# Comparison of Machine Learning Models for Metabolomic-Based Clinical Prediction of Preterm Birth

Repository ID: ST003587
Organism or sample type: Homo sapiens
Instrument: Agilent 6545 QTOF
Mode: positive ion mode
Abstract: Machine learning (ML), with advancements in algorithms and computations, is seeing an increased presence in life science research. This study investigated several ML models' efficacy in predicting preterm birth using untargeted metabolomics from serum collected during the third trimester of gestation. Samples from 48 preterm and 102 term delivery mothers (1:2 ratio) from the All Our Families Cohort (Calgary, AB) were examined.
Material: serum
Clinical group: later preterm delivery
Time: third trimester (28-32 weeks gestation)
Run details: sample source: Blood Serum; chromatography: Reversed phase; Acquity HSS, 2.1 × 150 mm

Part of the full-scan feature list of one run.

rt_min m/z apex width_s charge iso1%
4.05 167.068 6.5e3 3 1 8
4.06 196.096 5.0e3 4 - -
4.06 272.186 1.8e5 3 1 10
4.07 485.273 3.1e4 3 1 17
4.08 195.099 2.8e4 3 - -
4.08 242.175 1.5e4 3 1 11
4.09 638.352 3.8e4 9 1 24
4.09 182.079 1.9e4 4 - -
4.09 541.298 6.8e3 10 1 20
4.09 299.146 6.1e3 5 1 10
4.09 388.220 7.2e4 3 1 14
4.10 377.142 9.9e4 3 1 9
4.10 372.186 4.4e3 3 1 13
4.10 213.110 2.0e5 4 1 6
4.11 171.099 1.7e4 3 1 6
4.11 209.078 6.2e3 3 1 8
4.11 613.267 2.5e4 2 1 15
4.11 319.172 6.5e3 3 1 9
4.13 265.121 2.9e4 3 1 7
4.13 264.125 5.5e3 3 - -
4.15 205.091 2.1e4 3 2 14
4.15 393.210 2.6e6 4 1 20
4.15 388.254 3.8e5 3 1 16
4.15 371.227 8.8e4 3 1 10
4.15 409.182 2.1e4 3 1 11
4.17 287.100 1.1e4 3 1 11
4.17 245.186 9.3e3 3 1 10
4.18 388.221 1.3e5 3 1 15
4.18 366.238 5.7e3 3 1 19
4.19 213.073 5.1e3 3 1 9
4.20 105.033 4.5e3 3 1 7
4.20 539.269 1.8e4 3 2 48
4.22 215.126 6.9e5 6 1 7
4.22 407.189 2.8e5 3 1 13
4.22 402.233 3.0e4 3 1 12
4.22 429.170 2.1e4 3 1 10
4.22 116.049 5.5e3 6 - -
4.23 596.341 1.7e4 4 - -
4.24 239.126 6.7e4 3 1 7
4.24 749.420 2.7e4 9 1 34
4.24 269.136 4.6e3 3 1 14
4.24 237.110 3.1e4 7 1 7
4.25 603.791 3.9e4 3 2 56
4.26 510.758 1.7e4 3 2 44
4.26 277.096 1.5e4 6 1 8
4.26 652.366 5.3e3 14 1 28
4.26 767.430 1.2e4 8 1 28
4.27 675.817 2.9e4 3 2 63
4.28 499.289 7.4e4 3 1 18
4.28 632.301 1.2e4 3 2 55
4.29 223.144 5.2e3 3 1 12
4.29 289.161 1.3e4 4 1 8
4.29 878.498 5.7e3 11 - -
4.30 319.172 4.9e4 3 1 8
4.30 421.168 4.6e4 2 1 9
4.31 234.110 1.0e4 3 1 9
4.31 596.341 1.8e4 5 1 23
4.32 437.236 1.9e6 3 1 21
4.32 432.281 3.3e5 3 1 16
4.32 415.253 4.8e4 3 1 11
4.32 227.104 1.3e4 3 2 17
4.32 453.208 1.2e4 3 1 12
4.32 505.222 5.3e3 3 1 14
4.35 174.068 5.1e3 3 - -
4.35 733.331 2.9e4 3 2 65
4.35 251.125 1.0e4 3 1 10
4.35 861.491 5.7e3 12 1 26
4.35 501.872 4.7e3 3 3 66
4.36 156.081 1.3e4 4 1 14
4.37 860.488 1.7e4 11 - -
4.37 196.094 5.8e3 4 1 8
4.39 253.105 6.7e3 7 1 11
4.40 451.215 1.7e5 3 1 13
4.40 446.259 1.4e4 3 1 12
4.40 473.196 1.2e4 3 1 13
4.41 499.289 8.8e4 8 - -
4.42 500.291 1.6e4 7 - -
4.42 402.235 6.1e3 4 1 16
4.43 223.094 9.2e3 4 1 9
4.44 971.556 8.6e3 11 1 42
4.44 111.117 4.3e3 3 1 8
4.45 707.409 1.4e4 6 1 30
4.45 275.136 4.9e3 3 1 13
4.46 749.382 4.8e3 3 1 31
4.47 481.262 1.3e6 3 1 22
4.47 476.307 2.0e5 3 1 20
4.47 459.279 2.4e4 3 1 14
4.47 465.193 1.3e4 3 1 12
4.47 249.117 7.7e3 3 2 19
4.47 549.248 6.4e3 3 1 15
4.47 497.234 5.9e3 3 1 15
4.49 241.104 5.5e3 5 1 10
4.50 245.136 3.2e4 3 1 6
4.50 363.199 7.5e4 3 1 10
4.50 358.243 9.8e3 3 1 11
4.51 197.079 3.1e4 3 1 5
4.51 174.128 7.1e3 6 1 10
4.52 333.188 1.1e4 5 1 11
4.52 818.477 9.2e3 7 1 35
4.54 229.105 4.3e3 4 1 11
